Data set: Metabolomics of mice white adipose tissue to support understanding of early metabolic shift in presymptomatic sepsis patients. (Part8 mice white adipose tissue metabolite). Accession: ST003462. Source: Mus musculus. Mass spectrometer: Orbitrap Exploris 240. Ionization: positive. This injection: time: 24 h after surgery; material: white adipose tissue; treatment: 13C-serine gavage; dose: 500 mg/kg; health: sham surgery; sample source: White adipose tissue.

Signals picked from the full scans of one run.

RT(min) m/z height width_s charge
6.68 88.968 1.9e5 15 -
6.68 187.126 1.7e5 328 -
6.68 203.081 1.5e5 6 -
6.69 267.168 9.1e5 3 -
6.69 700.388 7.0e5 3 3
6.69 914.542 5.4e5 3 3
6.69 776.410 5.1e5 3 -
6.69 568.831 5.0e5 2 -
6.69 267.134 4.9e5 4 -
6.69 872.786 3.9e5 3 -
6.69 146.118 3.8e5 6 -
6.69 630.361 3.7e5 3 -
6.69 239.136 3.3e5 4 -
6.69 906.959 2.9e5 3 -
6.69 907.210 2.5e5 3 -
6.69 724.967 2.5e5 7 2
6.69 654.840 2.1e5 3 -
6.71 297.127 1.1e6 3 -
6.71 582.810 5.7e5 3 -
6.71 582.559 3.9e5 3 -
6.71 267.180 3.8e5 7 -
6.71 375.130 3.7e5 3 -
6.71 243.170 1.6e5 4 -
6.72 336.138 6.3e5 6 -
6.72 412.210 6.0e5 3 -
6.72 674.051 5.8e5 3 3
6.72 73.065 5.6e5 3 -
6.72 167.107 4.4e5 13 -
6.72 781.417 2.1e5 3 -
6.73 275.113 8.2e5 6 -
6.73 247.165 7.6e5 3 -
6.73 257.150 6.8e5 5 -
6.73 527.314 6.7e5 3 -
6.73 275.160 5.4e5 4 -
6.73 185.117 3.1e5 4 -
6.73 617.333 3.0e5 3 -
6.73 730.413 1.9e5 3 -
6.73 314.850 1.1e5 3 -
6.74 713.422 1.0e6 3 1
6.74 578.339 9.1e5 3 -
